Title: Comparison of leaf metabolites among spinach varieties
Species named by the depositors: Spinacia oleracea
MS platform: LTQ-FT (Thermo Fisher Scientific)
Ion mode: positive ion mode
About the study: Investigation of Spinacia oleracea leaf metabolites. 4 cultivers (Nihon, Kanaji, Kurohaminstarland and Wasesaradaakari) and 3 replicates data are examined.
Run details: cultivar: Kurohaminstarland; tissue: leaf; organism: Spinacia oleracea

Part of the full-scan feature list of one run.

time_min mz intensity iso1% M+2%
17.09 633.515 2.1e5 3 -
17.09 633.715 1.8e5 - -
17.09 633.314 1.3e5 15 -
17.09 633.916 1.1e5 - -
17.09 634.116 6.2e4 - -
17.30 1095.474 9.1e4 - -
17.30 1095.273 8.1e4 - -
17.30 1095.674 7.6e4 - -
17.30 1095.875 6.2e4 - -
17.33 235.180 1.3e5 19 -
17.33 550.176 7.1e4 33 -
17.36 376.038 2.6e5 - -
17.36 378.035 2.0e5 - -
17.39 657.165 1.1e5 33 -
17.56 833.234 1.8e5 42 -
17.56 288.134 1.8e5 16 -
17.63 378.035 1.7e5 16 34
17.73 1112.282 1.0e5 - -
17.73 1112.082 9.9e4 - -
17.73 1111.880 7.2e4 - -
17.76 378.035 1.9e5 - -
17.94 1117.687 1.3e5 - -
17.94 331.818 1.3e5 - -
17.94 1117.486 1.2e5 - -
17.94 965.276 1.1e5 50 -
17.94 1117.888 1.0e5 - -
17.99 340.829 1.0e6 49 -
17.99 331.485 8.6e5 65 -
17.99 496.723 6.7e5 48 -
17.99 510.739 4.5e5 48 -
17.99 345.160 2.0e5 44 -
18.02 610.283 8.1e4 - -
18.18 1048.386 1.3e6 173 -
18.18 1048.325 1.6e5 146 -
18.18 1157.086 1.3e5 158 -
18.18 787.042 8.1e4 - -
18.18 786.791 7.5e4 100 -
18.27 648.253 9.1e4 31 -
18.41 1029.376 1.2e5 148 -
18.41 406.164 6.7e4 - -
18.44 406.164 7.3e4 - -
18.63 965.277 6.6e4 - -
18.66 1127.309 2.0e5 60 -
18.69 1043.054 9.8e5 181 -
18.69 1177.438 1.7e5 117 -
18.69 1042.995 1.3e5 167 -
18.69 1043.753 8.9e4 - -
18.69 1161.758 8.7e4 185 -
18.69 565.249 7.7e4 - -
18.74 420.186 1.2e5 - -
18.77 376.038 2.6e5 - -
18.77 378.035 2.0e5 - -
18.77 374.144 1.0e5 - -
18.77 380.032 6.7e4 - -
18.80 1081.729 6.5e4 126 -
18.98 235.181 1.0e5 - -
19.01 759.197 6.9e4 - -
19.05 1001.372 3.0e5 152 -
19.05 235.180 1.4e5 24 -
19.05 469.191 9.0e4 32 -
19.05 486.218 5.9e4 - -
19.11 1019.379 4.1e5 160 -
19.14 789.208 4.0e6 35 9
19.14 789.174 5.2e5 35 8
19.14 394.605 1.3e5 - -
19.14 394.595 1.1e5 - -
19.14 657.166 6.2e4 - -
19.23 982.364 9.0e5 150 -
19.23 982.644 1.9e5 89 -
19.26 981.698 1.3e5 - -
19.29 1000.371 1.6e6 152 -
19.29 1000.734 1.4e5 - -
19.29 760.517 1.3e5 - -
19.29 1001.400 6.6e4 - -
19.32 1006.383 1.4e5 126 -
19.32 1119.074 1.4e5 205 -
19.32 1001.067 1.2e5 - -
19.32 995.267 1.0e5 - -
19.32 760.767 7.2e4 - -
19.44 1141.324 3.6e5 53 -
19.44 713.228 2.4e5 - -
19.44 730.255 1.4e5 - -
19.48 387.201 7.5e4 - -
19.58 1005.713 1.5e5 154 -
19.64 1009.283 1.7e5 51 -
19.67 563.233 6.8e5 26 -
19.67 580.260 2.2e5 23 -
19.67 378.035 2.1e5 14 -
19.74 536.270 7.7e4 - -
19.81 503.248 1.2e5 - -
19.81 538.286 6.8e4 29 -
19.81 380.032 6.3e4 - -
19.81 1171.335 6.1e4 49 -
19.86 906.633 2.2e5 66 -
19.86 906.383 1.9e5 94 -
19.86 906.132 9.3e4 - -
19.93 773.213 4.7e5 36 -
19.93 696.307 1.4e5 - -
19.93 625.358 8.2e4 - -
19.96 874.122 7.5e4 77 -
20.00 380.032 6.5e4 - -
20.04 803.222 6.5e6 30 8
20.04 401.612 1.8e5 26 -
20.04 671.182 1.8e5 30 -
20.04 401.604 1.2e5 - -
20.04 822.199 8.8e4 74 -
20.04 401.617 7.2e4 67 -
20.09 235.180 1.6e5 - -
20.09 401.603 1.0e5 27 -
20.15 657.166 1.8e6 29 5
20.22 593.244 1.8e5 28 -
20.22 610.270 9.7e4 - -
20.25 376.038 2.2e5 - -
20.25 685.160 6.1e4 - -
20.31 1009.282 1.2e6 51 17
20.31 643.368 2.4e5 43 -
20.38 607.201 1.5e5 32 5
20.38 642.239 7.6e4 21 -
20.41 751.244 1.8e5 37 -
20.41 445.133 7.5e4 - -
20.45 511.326 1.5e5 32 -
20.45 467.158 6.7e4 - -
20.49 633.238 6.5e4 - -
20.49 668.276 5.9e4 40 -
20.54 651.249 7.1e4 26 -
20.64 884.898 1.4e5 - -
20.64 884.648 1.3e5 94 -
20.64 885.399 6.7e4 - -
20.64 884.397 6.0e4 - -
20.67 681.260 2.4e5 31 -
20.67 698.287 2.0e5 32 9
20.67 519.207 1.2e5 31 -
20.67 679.228 6.9e4 33 22
20.71 935.198 6.2e4 - -
20.76 935.246 6.0e5 44 13
20.76 974.427 4.0e5 60 -
20.76 974.176 3.4e5 94 -
20.76 973.925 1.8e5 - -
20.90 965.257 4.8e5 50 16
20.90 666.260 8.9e4 28 -
20.94 380.032 6.6e4 - -
20.99 378.035 2.0e5 - -
20.99 633.238 1.1e5 31 -
21.03 935.246 1.3e6 47 14
21.06 451.217 2.3e5 - -
21.06 468.244 1.9e5 15 -
21.13 511.326 8.8e4 - -
21.13 840.256 6.7e4 - -
21.17 641.171 7.8e4 - -
21.26 965.257 1.9e6 49 17
21.26 965.205 2.8e5 47 -
21.29 994.439 1.2e5 86 -
21.29 966.239 1.1e5 - -
21.29 837.246 1.0e5 43 -
21.29 995.191 7.6e4 - -
21.32 994.690 1.4e5 - -
21.35 671.182 5.3e6 29 6
21.35 335.592 1.5e5 24 -
21.35 1341.360 9.9e4 - -
21.35 690.156 9.4e4 65 -
21.35 335.584 7.3e4 - -
21.38 983.939 1.5e5 - -
21.38 1136.972 9.5e4 87 -
21.38 983.689 8.2e4 124 -
21.38 984.439 6.6e4 - -
21.38 983.438 6.1e4 - -
21.41 969.429 1.1e6 20 -
21.41 969.178 1.1e6 94 -
21.41 969.929 6.4e5 7 -
21.41 968.927 5.4e5 - -
21.41 235.180 1.6e5 23 -
21.41 969.376 1.6e5 - -
21.41 969.126 1.4e5 97 -
21.41 1131.486 1.1e5 - -
21.41 969.654 1.0e5 - -
21.41 969.877 8.9e4 - -
21.41 1131.235 7.4e4 174 -
21.41 295.092 6.2e4 - -
21.45 649.234 6.0e5 34 7
21.45 666.261 2.5e5 29 -
21.45 473.202 6.0e4 - -
21.48 958.677 7.5e5 65 -
21.48 958.427 6.9e5 96 -
21.48 958.176 3.3e5 - -
21.48 1120.734 1.4e5 - -
21.48 1029.099 9.6e4 80 -
21.52 1028.931 8.9e4 99 -
21.55 937.167 5.2e5 - -
21.55 936.917 4.4e5 100 -
21.55 937.668 2.8e5 - -
21.55 936.666 2.3e5 - -
21.61 949.262 8.1e5 50 16
21.61 926.415 3.6e5 73 -
21.61 926.164 3.3e5 100 -
21.61 925.915 1.4e5 - -
21.61 949.212 1.1e5 - -
21.64 1046.490 6.9e4 - -
21.69 1009.283 1.6e5 53 -
21.69 681.260 7.4e4 25 -
21.69 698.287 5.9e4 - -
21.72 481.316 1.6e6 36 3
21.72 961.625 9.7e5 64 20
21.72 463.305 7.9e5 24 -
21.72 445.295 7.5e5 25 -
21.72 979.272 4.5e5 50 19
21.72 943.615 3.3e5 54 -
21.72 522.342 1.6e5 30 -
21.72 427.284 1.1e5 34 -
21.75 498.342 1.1e5 - -
21.84 949.261 1.4e6 43 15
21.84 949.211 2.0e5 42 12
21.87 479.300 1.3e5 - -
21.87 497.311 1.3e5 - -
21.87 841.350 9.5e4 - -
21.92 757.183 7.3e4 - -
21.92 380.032 6.6e4 23 -
21.96 376.038 2.9e5 15 77
22.03 979.269 2.5e6 40 14
22.03 996.300 7.5e4 57 -
22.03 847.230 6.8e4 52 -
22.03 998.247 6.2e4 91 -
22.15 841.350 5.3e5 46 12
22.22 495.113 3.1e5 21 -
22.28 252.086 1.1e5 13 -
22.31 803.203 3.6e5 41 9
22.31 455.191 7.8e4 - -
22.34 490.228 1.0e5 - -
22.39 509.128 9.9e4 - -
22.39 492.243 8.7e4 - -
22.42 457.206 1.5e5 19 -
22.53 833.213 8.5e5 45 13
22.53 380.032 6.1e4 - -
22.56 1091.490 9.9e4 - -
22.61 839.334 5.9e4 - -
22.65 467.158 1.7e5 29 -
22.65 950.335 1.2e5 - -
22.65 933.309 8.3e4 - -
22.65 484.184 7.6e4 - -
22.72 589.191 8.3e5 28 5
22.72 624.228 1.3e5 23 -
22.77 1281.574 3.0e5 68 24
22.77 695.363 9.5e4 42 -
22.77 519.331 8.6e4 35 -
22.77 1298.600 6.8e4 54 -
22.80 1149.531 1.1e5 62 21
22.80 1083.354 8.2e4 63 -
22.84 979.271 1.5e5 49 -
22.84 769.400 1.1e5 - -
22.84 949.261 6.6e4 44 -
22.88 376.038 2.1e5 - -
22.88 591.207 8.6e4 37 -
22.91 626.244 6.6e4 42 -
22.95 495.331 1.8e5 21 -
22.95 609.217 1.5e5 25 -
23.00 459.310 1.1e5 - -
23.00 477.321 8.9e4 - -
23.00 841.350 7.7e4 - -
23.03 380.032 6.4e4 27 -
23.11 827.406 1.9e5 42 -
23.11 1119.521 1.8e5 71 25
23.11 973.463 1.0e5 44 -
23.11 519.331 9.9e4 36 -
23.11 1136.547 6.6e4 - -
23.18 431.191 1.6e5 28 -
23.18 448.217 1.2e5 - -
23.18 380.032 6.1e4 - -
23.23 721.281 6.8e4 - -
23.26 473.201 1.1e5 23 -
23.26 695.363 1.1e5 - -
23.29 291.097 3.5e5 19 -
23.29 378.035 2.3e5 - -
23.29 1251.563 1.6e5 65 28
23.29 490.228 1.1e5 17 -
23.33 455.191 7.7e4 - -
23.39 817.218 7.3e5 38 10
23.55 622.213 1.1e5 35 -
23.55 380.032 6.1e4 - -
23.58 847.190 2.4e5 43 10
23.58 873.412 6.4e4 - -
23.62 847.228 2.5e6 36 11
23.62 423.615 6.1e4 - -
23.67 817.218 3.7e5 39 9
23.67 509.128 1.5e5 15 -
23.74 509.092 1.2e5 18 -
23.74 477.321 7.4e4 - -
23.74 495.331 7.2e4 - -
23.80 592.202 1.6e5 37 -
23.88 380.032 6.6e4 - -
23.92 523.108 1.8e5 31 -
23.92 696.108 6.1e4 72 -
23.95 1032.224 1.3e5 47 17
24.02 694.161 2.2e5 36 6
24.06 509.128 8.6e4 - -
24.06 655.150 6.9e4 - -
24.06 715.081 6.6e4 29 -
24.11 378.035 2.3e5 12 -
24.14 847.229 1.4e5 46 -
24.14 1001.458 7.6e4 63 -
24.28 455.351 6.6e4 - -
24.39 380.032 6.2e4 - -
24.44 1045.209 6.6e5 49 17
24.44 523.094 4.2e5 20 2
24.44 523.115 3.6e5 - -
24.44 261.554 1.5e5 30 -
24.44 523.122 1.2e5 21 95
24.47 523.107 5.1e6 29 2
24.47 524.097 1.1e5 7 -
24.47 261.552 6.4e4 29 -
24.50 261.555 1.3e5 35 -
24.55 376.038 3.1e5 15 -
24.58 679.297 2.2e5 34 -
24.85 380.032 6.0e4 - -
24.93 679.297 1.8e6 34 6
24.95 380.032 7.3e4 18 20
25.11 523.144 1.2e5 33 -
25.16 507.113 5.8e5 23 -
25.29 268.566 7.2e4 17 -
25.29 268.558 6.3e4 22 -
25.32 537.123 6.9e6 21 2
25.32 1073.239 1.1e6 53 19
25.32 268.562 2.6e5 - -
25.32 538.135 9.2e4 14 39
25.34 268.559 6.4e4 21 -
25.37 268.563 1.8e5 20 -
25.37 235.180 1.6e5 - -
25.37 547.144 1.5e5 33 -
25.40 378.035 2.1e5 - -
25.45 677.281 1.6e5 38 -
25.45 380.032 6.2e4 - -
25.60 609.280 2.7e5 - -
25.71 376.038 2.3e5 - -
25.92 765.297 2.7e5 50 11
26.05 810.414 1.6e5 - -
26.05 610.283 8.7e4 - -
26.17 376.038 2.8e5 16 -
26.21 380.032 6.0e4 - -
26.21 811.417 5.9e4 - -
26.28 665.389 1.7e5 - -
26.28 959.484 1.7e5 61 -
26.37 1282.604 8.5e4 56 21
26.41 1265.577 4.4e5 80 26
26.41 1266.079 1.1e5 - -
26.41 503.336 8.2e4 - -
26.45 811.409 8.1e4 45 -
26.49 679.368 1.1e5 36 -
26.53 1089.509 8.5e4 60 -
26.56 1133.535 1.3e5 69 -
26.56 807.344 7.0e4 - -
26.72 1367.608 1.4e5 - -
26.72 703.282 6.1e4 - -
26.82 825.390 1.8e5 47 12
26.82 987.442 1.3e5 49 19
26.85 731.465 6.3e4 - -
26.89 839.369 1.2e5 40 -
26.89 1235.567 6.5e4 52 -
26.96 380.032 6.1e4 - -
26.98 378.035 2.2e5 - -
27.03 1041.177 4.9e5 53 18
27.06 521.092 4.7e6 22 2
27.06 260.546 1.7e5 17 -
27.20 957.468 2.6e5 43 -
27.20 663.373 1.6e5 - -
27.20 795.415 1.3e5 39 -
27.20 974.495 9.5e4 38 -
27.20 487.341 5.9e4 - -
27.25 811.410 1.7e5 54 -
27.25 1103.525 1.5e5 58 -
27.25 1120.552 1.1e5 55 -
27.25 503.336 9.8e4 25 -
27.35 1235.567 3.3e5 71 28
27.35 1252.594 6.0e4 82 -
27.39 376.038 2.6e5 - -
27.50 943.489 4.1e5 54 17
27.50 781.436 1.3e5 38 -
27.50 649.394 1.3e5 41 -
27.50 811.447 6.4e4 49 -
27.57 378.035 2.1e5 - -
27.57 679.368 2.1e5 33 -
27.57 1103.526 1.9e5 64 23
27.57 1120.552 1.5e5 55 15
27.57 825.426 7.5e4 46 -
27.57 380.032 6.8e4 24 -
27.64 235.181 1.4e5 - -
27.69 1092.558 1.0e5 41 -
27.69 1075.530 8.1e4 50 -
27.77 1307.587 7.8e4 71 -
27.80 823.375 5.6e5 47 13
27.80 1002.454 1.7e5 57 13
27.83 985.428 1.0e5 52 13
27.86 505.097 7.4e5 29 -
27.86 380.032 6.4e4 - -
27.86 663.373 6.0e4 - -
27.91 1039.198 9.4e4 - -
27.91 374.160 8.2e4 - -
27.97 535.107 3.5e6 25 3
27.97 1069.209 5.0e5 52 18
27.97 376.038 2.9e5 - -
27.97 378.035 2.3e5 14 29
27.97 267.554 8.9e4 23 -
27.97 533.129 7.4e4 31 28
